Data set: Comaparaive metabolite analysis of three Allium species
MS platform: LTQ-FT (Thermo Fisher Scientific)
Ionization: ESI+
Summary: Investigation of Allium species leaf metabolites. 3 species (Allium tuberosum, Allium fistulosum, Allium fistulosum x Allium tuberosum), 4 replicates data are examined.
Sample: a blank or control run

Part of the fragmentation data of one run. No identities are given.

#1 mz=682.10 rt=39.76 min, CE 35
mz,intensity
410.96,2
427.03,38
441.95,100
515.95,17
664.03,24
666.08,2

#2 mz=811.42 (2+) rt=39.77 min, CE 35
mz,intensity
666.04,13
680.09,50
680.99,10
722.65,14
728.00,6
736.58,100
737.52,21
788.11,22
788.91,5
793.12,7
793.86,5
801.77,7
994.48,3
1065.53,9
1066.55,4
1164.58,18
1165.53,11
1221.56,6

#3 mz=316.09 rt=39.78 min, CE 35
mz,intensity
106.15,12
159.15,8
235.20,10
245.23,16
260.97,100
267.72,20
269.90,9
273.14,51
274.26,8
279.19,17
283.24,8
288.15,10
294.90,14
297.35,51
298.39,24
300.48,14
306.67,8
307.73,16

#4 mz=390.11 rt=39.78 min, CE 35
mz,intensity
164.05,22
283.87,10
298.22,14
307.99,100
322.08,12
334.05,11
344.11,10
348.47,11
349.21,9
353.97,11
359.16,9
369.21,13
371.25,19
372.33,80
375.34,17
376.39,8
380.79,9
382.28,16

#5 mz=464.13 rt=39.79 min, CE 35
mz,intensity
177.15,13
193.15,42
194.15,23
195.12,100
208.02,14
209.04,92
210.09,13
282.22,17
418.21,24
422.98,21
424.82,20
428.09,21
441.81,22
443.57,21
445.39,48
446.32,62
454.64,25
455.52,21

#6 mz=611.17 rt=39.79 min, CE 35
mz,intensity
195.10,14
196.13,6
236.02,6
237.21,6
365.25,6
366.22,12
368.38,8
369.24,10
397.29,42
398.24,100
399.34,12
436.24,8
437.19,14
448.20,42
449.20,92
450.29,16
578.18,34
579.31,7

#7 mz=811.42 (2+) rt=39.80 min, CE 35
mz,intensity
665.74,8
666.51,7
680.07,50
680.99,11
722.62,15
723.56,5
736.57,100
737.50,23
788.16,23
789.15,5
793.61,7
802.17,5
994.53,4
1065.49,8
1164.58,16
1165.64,11
1166.59,4
1221.53,6

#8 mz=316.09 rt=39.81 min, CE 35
mz,intensity
134.21,8
151.14,22
161.28,11
213.58,10
225.05,9
247.94,16
260.99,100
271.20,22
272.50,10
274.25,13
288.17,35
295.16,14
296.98,16
297.99,37
300.27,20
307.10,26
307.99,13
308.76,9

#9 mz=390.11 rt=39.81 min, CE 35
mz,intensity
164.01,27
165.16,16
302.13,13
308.09,100
317.81,11
318.91,20
321.97,17
333.11,17
333.89,22
334.98,24
344.08,40
352.28,18
358.26,13
368.45,11
371.40,45
372.30,63
375.06,47
380.28,17

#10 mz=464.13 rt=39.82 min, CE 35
mz,intensity
193.00,55
194.07,35
195.08,100
196.13,12
206.99,13
208.03,34
209.06,93
209.86,16
290.55,14
371.88,12
410.28,13
418.13,14
422.75,29
436.25,17
445.55,54
446.39,32
449.06,16
455.94,35

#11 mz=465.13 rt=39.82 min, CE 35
mz,intensity
195.15,49
209.08,31
210.10,27
373.15,17
403.19,13
409.03,30
418.76,18
421.95,19
423.75,45
430.32,12
437.09,22
437.90,14
441.34,21
446.46,88
447.31,100
448.99,30
449.98,23
455.49,25

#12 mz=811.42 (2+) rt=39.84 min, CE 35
mz,intensity
666.10,12
666.91,3
680.10,49
681.00,6
722.72,14
727.72,4
736.59,100
737.47,20
788.21,22
789.09,4
793.40,9
801.77,6
994.47,4
1065.50,8
1164.48,13
1165.56,11
1221.52,7
1222.50,4
